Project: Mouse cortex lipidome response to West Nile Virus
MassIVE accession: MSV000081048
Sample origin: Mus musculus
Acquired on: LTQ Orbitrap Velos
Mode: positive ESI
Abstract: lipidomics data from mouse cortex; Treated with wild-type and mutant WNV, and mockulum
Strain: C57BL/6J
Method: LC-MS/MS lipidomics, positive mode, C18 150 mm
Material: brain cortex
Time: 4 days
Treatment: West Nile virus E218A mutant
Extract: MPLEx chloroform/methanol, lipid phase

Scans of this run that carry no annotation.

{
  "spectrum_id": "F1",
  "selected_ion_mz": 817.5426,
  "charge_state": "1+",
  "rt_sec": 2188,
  "MZ": [94.9288, 142.0259, 163.1112, 164.1665, 184.0731, 219.1736, 224.7804, 341.3017, 342.3094, 413.8724, 435.4828, 734.7529],
  "rel_int": [3, 6, 20, 3, 17, 100, 3, 4, 5, 4, 3, 4]
}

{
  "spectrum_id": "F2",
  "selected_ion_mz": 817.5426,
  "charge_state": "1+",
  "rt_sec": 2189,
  "MZ": [219.1705, 311.2765, 435.2455, 479.5838, 576.2975, 621.3889, 631.6877, 632.3296, 632.9548, 658.6196, 675.7524, 676.5319, 688.3970, 702.8746, 719.6870, 730.5076, 757.6266, 759.6489, 774.4958, 799.5908, 800.5477],
  "rel_int": [8, 2, 3, 2, 72, 2, 21, 100, 3, 3, 3, 4, 30, 4, 6, 6, 3, 3, 6, 24, 3]
}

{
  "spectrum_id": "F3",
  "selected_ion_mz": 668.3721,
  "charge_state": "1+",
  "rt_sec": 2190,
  "MZ": [223.0509, 271.2050, 272.2087, 279.1138, 280.1171, 281.1192, 335.1749, 336.1794, 337.1819, 434.1559, 435.1590, 454.1249, 455.1267, 509.1840, 510.1872, 511.1902, 566.2474, 567.2527, 622.3119, 623.3148],
  "rel_int": [2, 3, 4, 5, 6, 2, 3, 5, 3, 4, 3, 6, 5, 3, 19, 30, 3, 9, 12, 100]
}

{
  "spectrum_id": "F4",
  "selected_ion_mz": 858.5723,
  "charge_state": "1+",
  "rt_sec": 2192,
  "MZ": [93.0702, 110.0213, 120.9659, 184.0730, 207.9975, 341.3002, 651.5324, 673.5148, 771.4852],
  "rel_int": [2, 4, 22, 52, 100, 2, 12, 29, 6]
}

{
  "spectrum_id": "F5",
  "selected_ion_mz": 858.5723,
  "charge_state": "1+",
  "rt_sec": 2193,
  "MZ": [184.0503, 207.9272, 402.1466, 651.5903, 662.3519, 673.5118, 674.4785, 691.5870, 760.6355, 770.8694, 771.4905, 772.4723, 799.6320, 822.6681, 840.5873],
  "rel_int": [2, 11, 3, 21, 5, 100, 3, 4, 7, 2, 46, 3, 2, 5, 12]
}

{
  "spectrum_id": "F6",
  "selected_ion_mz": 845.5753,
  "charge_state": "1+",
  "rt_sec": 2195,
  "MZ": [125.0570, 163.1111, 176.9599, 184.0726, 219.1737, 227.8611, 313.0492, 320.9344, 332.7557, 550.0217, 662.4828, 704.4868, 721.4898],
  "rel_int": [4, 17, 4, 31, 100, 4, 4, 4, 4, 4, 20, 6, 9]
}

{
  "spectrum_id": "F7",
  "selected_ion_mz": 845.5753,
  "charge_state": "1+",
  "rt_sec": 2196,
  "MZ": [219.0727, 418.2689, 509.2433, 538.6523, 576.2966, 604.5415, 627.3970, 629.8160, 632.4890, 633.5712, 660.6498, 666.3793, 668.5437, 688.6641, 695.4740, 704.5590, 706.4972, 719.3071, 721.6462, 729.4192, 744.5815, 746.4072, 758.5730, 761.3077, 771.6421, 782.6760, 786.5502, 787.7838, 789.3379, 801.4236, 802.5093, 809.7577, 817.8822, 827.5131, 828.5021, 839.8362],
  "rel_int": [13, 5, 5, 6, 100, 5, 5, 6, 57, 5, 16, 5, 5, 10, 5, 23, 6, 7, 55, 7, 5, 5, 8, 9, 10, 5, 67, 11, 5, 5, 54, 13, 6, 95, 13, 8]
}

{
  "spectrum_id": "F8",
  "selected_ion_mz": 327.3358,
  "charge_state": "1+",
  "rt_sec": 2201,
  "MZ": [81.0707, 116.9000, 123.0788, 129.0651, 139.1548, 143.0907, 155.1438, 163.9068, 168.8216, 175.0300, 183.1609, 195.1003, 197.1025, 211.1747, 215.1509, 216.1787, 217.1270, 227.1107, 228.0741, 229.1376, 251.0225, 251.9696, 266.3312, 267.2046, 281.1612, 282.0025, 285.1491, 291.0338, 300.3151, 310.3024],
  "rel_int": [8, 2, 3, 3, 4, 7, 5, 2, 4, 3, 7, 4, 10, 2, 2, 7, 5, 11, 3, 5, 100, 3, 6, 21, 3, 6, 9, 7, 4, 3]
}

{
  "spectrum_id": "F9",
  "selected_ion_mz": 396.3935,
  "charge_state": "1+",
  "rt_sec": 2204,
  "MZ": [86.0963, 111.1295, 118.0295, 150.0392, 217.1512, 223.1584, 224.2806, 227.2833, 240.9886, 262.1930, 265.2261, 294.2431, 307.2577, 307.9691, 309.2042, 310.7917, 313.9083, 320.0529, 338.0913, 344.3779, 346.3573, 350.2550, 354.3617, 360.4190, 378.3220, 379.1844, 381.1508, 396.3901],
  "rel_int": [3, 2, 2, 6, 7, 22, 5, 3, 3, 5, 11, 9, 7, 17, 2, 10, 7, 7, 21, 5, 5, 7, 14, 5, 59, 9, 8, 100]
}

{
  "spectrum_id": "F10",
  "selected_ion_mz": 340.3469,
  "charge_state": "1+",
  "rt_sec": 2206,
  "MZ": [213.1516, 255.2226, 256.3056, 270.2604, 284.2815, 303.2774, 304.2719, 305.2824, 322.3963, 323.2845],
  "rel_int": [2, 2, 4, 3, 2, 4, 4, 46, 6, 100]
}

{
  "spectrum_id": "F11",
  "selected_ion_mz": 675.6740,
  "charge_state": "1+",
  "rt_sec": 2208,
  "MZ": [265.1884, 275.9128, 338.3753, 347.4063, 382.4161, 391.1897, 410.4412, 423.2889, 464.4517, 472.3866, 490.4666, 491.3316, 524.1965, 533.1498, 543.3464, 565.1400, 575.3837, 577.5961, 589.6686, 590.3691, 591.2265, 593.4045, 594.1224, 596.4008, 615.1358, 618.3909, 619.0826, 629.3181, 631.0791, 657.7155],
  "rel_int": [21, 19, 79, 30, 32, 14, 46, 15, 11, 38, 12, 24, 24, 35, 11, 28, 51, 45, 11, 33, 6, 16, 31, 11, 15, 42, 38, 18, 18, 100]
}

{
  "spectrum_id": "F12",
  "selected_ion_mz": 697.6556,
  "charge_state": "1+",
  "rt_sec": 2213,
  "MZ": [323.2793, 415.3200, 469.2628, 497.4481, 573.5787, 577.6198, 599.5794, 600.5561, 610.3564, 638.7576, 641.3193, 679.5853, 680.4207],
  "rel_int": [3, 2, 8, 7, 3, 12, 100, 3, 2, 2, 2, 4, 12]
}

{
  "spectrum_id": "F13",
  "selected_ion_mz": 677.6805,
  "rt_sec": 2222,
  "MZ": [215.1812, 266.1981, 278.1151, 312.1127, 321.2816, 338.3502, 339.0685, 347.3952, 355.3716, 367.0488, 409.2745, 410.0725, 435.2129, 459.2662, 461.1619, 492.4890, 536.4417, 542.1310, 550.4438, 557.4412, 559.9853, 566.3788, 579.5488, 592.2996, 602.5341, 603.5270, 609.1962, 614.3376, 616.6659, 617.3105, 619.2934, 621.1935, 623.4249, 641.6387, 659.4817, 660.4091],
  "rel_int": [8, 7, 8, 7, 14, 16, 7, 13, 13, 22, 15, 8, 19, 13, 12, 26, 12, 19, 14, 9, 8, 8, 10, 100, 9, 12, 19, 14, 10, 19, 72, 46, 8, 11, 63, 11]
}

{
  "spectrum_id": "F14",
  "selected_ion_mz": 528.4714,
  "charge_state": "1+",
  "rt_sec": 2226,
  "MZ": [144.0441, 228.0926, 265.1678, 274.1417, 280.1571, 291.1306, 297.3055, 329.1882, 339.2175, 347.2687, 350.0960, 353.1051, 359.3229, 367.9084, 382.2601, 396.2618, 411.2932, 423.4413, 436.5334, 437.4466, 447.2369, 449.5086, 454.4494, 455.2865, 456.4764, 459.2000, 465.4777, 470.1802, 471.1210, 483.3267, 485.1989, 510.3990, 511.3420, 512.2158, 516.3176, 523.9503],
  "rel_int": [5, 7, 7, 6, 5, 5, 11, 5, 9, 5, 8, 11, 5, 18, 5, 6, 5, 11, 7, 10, 12, 9, 8, 5, 19, 5, 58, 46, 5, 65, 8, 46, 100, 21, 5, 5]
}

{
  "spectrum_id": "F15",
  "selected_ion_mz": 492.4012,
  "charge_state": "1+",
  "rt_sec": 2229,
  "MZ": [270.1832, 271.1700, 292.2210, 432.2276, 447.4649, 474.1644, 475.2985],
  "rel_int": [100, 3, 7, 3, 78, 9, 3]
}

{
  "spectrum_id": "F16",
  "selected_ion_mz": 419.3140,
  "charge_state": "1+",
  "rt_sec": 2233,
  "MZ": [85.0460, 113.1151, 127.0222, 141.0464, 148.9902, 261.0508, 275.0162, 279.1144, 289.0638, 293.0898, 307.1767],
  "rel_int": [10, 6, 56, 8, 3, 12, 100, 3, 11, 15, 3]
}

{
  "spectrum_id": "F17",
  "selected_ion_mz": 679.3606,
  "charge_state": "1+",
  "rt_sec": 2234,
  "MZ": [251.0496, 285.0472, 289.1072, 301.2494, 321.3900, 341.3599, 351.3388, 457.2943, 461.3746, 469.2714, 471.3206, 479.3383, 482.4163, 485.2993, 519.0394, 525.4313, 577.6364, 581.4365, 591.5410, 592.9992, 594.0403, 594.8329, 605.7186, 615.4789, 616.9862, 618.5645, 619.3365, 621.3692, 623.3425, 635.3629, 637.3843, 639.2573, 660.5396, 661.8016, 662.5594, 674.3310],
  "rel_int": [59, 31, 15, 17, 24, 36, 32, 15, 12, 25, 84, 27, 38, 28, 21, 16, 27, 43, 18, 26, 80, 33, 38, 12, 59, 48, 36, 20, 100, 47, 44, 21, 30, 83, 84, 46]
}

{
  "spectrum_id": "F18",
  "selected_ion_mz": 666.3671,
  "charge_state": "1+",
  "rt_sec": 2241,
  "MZ": [215.1428, 223.0516, 271.2054, 279.1143, 335.1766, 433.1532, 453.1219, 509.1852, 565.2470, 621.3101],
  "rel_int": [3, 5, 8, 10, 10, 6, 8, 42, 12, 100]
}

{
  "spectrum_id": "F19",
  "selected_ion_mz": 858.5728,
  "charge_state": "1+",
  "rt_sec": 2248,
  "MZ": [110.0211, 120.9659, 184.0729, 207.9976, 443.2498, 487.2261, 509.2041, 531.1852, 549.1960, 651.5339, 673.5157, 760.4252, 771.4869],
  "rel_int": [5, 19, 19, 100, 3, 3, 26, 5, 6, 17, 33, 6, 6]
}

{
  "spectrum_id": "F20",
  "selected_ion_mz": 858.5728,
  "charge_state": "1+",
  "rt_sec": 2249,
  "MZ": [207.9461, 402.2762, 509.2255, 531.1314, 651.6207, 673.5345, 674.3126, 691.6240, 717.5164, 718.5176, 719.5283, 760.5681, 771.5502, 772.3110, 799.4806, 800.5231, 822.6686, 840.6477, 841.8474],
  "rel_int": [13, 2, 19, 7, 32, 100, 3, 4, 3, 4, 2, 18, 67, 3, 12, 4, 2, 8, 4]
}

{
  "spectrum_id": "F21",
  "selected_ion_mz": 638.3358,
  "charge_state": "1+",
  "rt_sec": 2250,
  "MZ": [127.8572, 184.0716, 193.2101, 223.7588, 228.9410, 234.1609, 285.2757, 337.0242, 379.9399, 393.0882, 394.0878, 431.1771, 432.1789, 525.1778, 526.1816, 556.4874, 581.2391, 582.2451, 601.8995, 634.9865],
  "rel_int": [4, 7, 5, 5, 5, 6, 5, 7, 5, 8, 9, 12, 40, 12, 43, 4, 14, 100, 5, 5]
}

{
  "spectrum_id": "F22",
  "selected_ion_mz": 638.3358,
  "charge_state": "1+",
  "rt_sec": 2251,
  "MZ": [432.2426, 526.3283, 578.6644, 581.3288, 582.2426, 582.9403],
  "rel_int": [4, 4, 2, 20, 100, 5]
}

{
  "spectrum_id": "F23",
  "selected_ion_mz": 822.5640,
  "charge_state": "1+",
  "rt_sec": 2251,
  "MZ": [124.9996, 184.0728, 219.1743, 341.3047, 370.1735, 386.1674, 431.2413, 604.3338, 638.4750, 639.4888, 663.4901, 681.5064],
  "rel_int": [2, 100, 4, 4, 4, 12, 2, 10, 2, 9, 3, 7]
}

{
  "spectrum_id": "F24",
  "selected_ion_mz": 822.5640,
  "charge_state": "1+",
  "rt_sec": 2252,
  "MZ": [183.9711, 370.2176, 386.0827, 392.3447, 431.2176, 491.1978, 529.3512, 538.2929, 554.4514, 556.4354, 588.4575, 592.3943, 604.2645, 605.4452, 612.1233, 637.5756, 663.6713, 681.5344, 699.7491, 706.4736, 724.4397, 735.1316, 747.9584, 759.0887, 761.8339, 762.7836, 763.5647, 764.6555, 766.4691, 767.6008, 778.5690, 779.4736, 786.4829, 804.6113, 805.5590],
  "rel_int": [15, 7, 20, 4, 11, 3, 2, 6, 3, 9, 7, 3, 54, 2, 2, 5, 7, 17, 10, 3, 18, 3, 2, 3, 5, 9, 35, 4, 22, 3, 3, 18, 11, 100, 4]
}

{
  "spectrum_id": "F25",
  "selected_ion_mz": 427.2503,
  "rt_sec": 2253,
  "MZ": [111.0911, 128.9821, 141.1563, 165.1417, 178.9506, 195.0353, 247.0204, 260.9999, 263.1026, 269.1492, 287.2189, 329.1278, 409.4275, 410.3808],
  "rel_int": [4, 14, 3, 2, 21, 3, 28, 29, 3, 100, 21, 31, 7, 2]
}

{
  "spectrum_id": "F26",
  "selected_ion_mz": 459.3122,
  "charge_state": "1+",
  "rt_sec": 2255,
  "MZ": [245.0838, 347.1390, 403.2027, 441.3020, 442.3074, 459.3127],
  "rel_int": [2, 1, 3, 42, 4, 100]
}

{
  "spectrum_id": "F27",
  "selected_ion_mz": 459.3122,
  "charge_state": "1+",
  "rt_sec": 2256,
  "MZ": [253.1420, 327.2631, 328.1834, 339.3127, 353.3486, 375.0564, 377.1815, 399.2325, 401.2167, 403.1828, 413.4438, 441.2877, 442.2894],
  "rel_int": [2, 2, 2, 5, 2, 4, 3, 3, 3, 20, 3, 100, 48]
}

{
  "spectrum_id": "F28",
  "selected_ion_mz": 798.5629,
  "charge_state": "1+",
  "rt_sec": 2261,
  "MZ": [146.9816, 184.0727, 240.0375, 575.5001, 615.4941, 721.4641, 739.4883],
  "rel_int": [15, 37, 2, 4, 100, 2, 8]
}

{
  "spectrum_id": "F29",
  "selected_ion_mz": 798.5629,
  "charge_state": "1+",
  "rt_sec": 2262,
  "MZ": [184.1034, 407.3764, 544.3550, 615.4948, 657.5927, 738.2064, 739.5051, 754.8451, 755.5731, 780.5802],
  "rel_int": [2, 2, 5, 11, 6, 3, 100, 2, 2, 13]
}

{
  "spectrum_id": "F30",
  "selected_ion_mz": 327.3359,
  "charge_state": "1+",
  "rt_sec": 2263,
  "MZ": [111.1394, 123.0617, 137.0874, 139.1156, 173.0419, 175.0267, 201.1331, 215.0985, 217.2467, 239.2557, 244.8404, 251.0423, 253.1426, 267.0578, 268.7986, 271.1597, 281.3175, 282.0607, 291.0756, 299.2152, 309.2769, 310.1810],
  "rel_int": [4, 2, 3, 2, 2, 12, 4, 3, 2, 3, 5, 100, 7, 6, 2, 4, 27, 3, 5, 2, 22, 5]
}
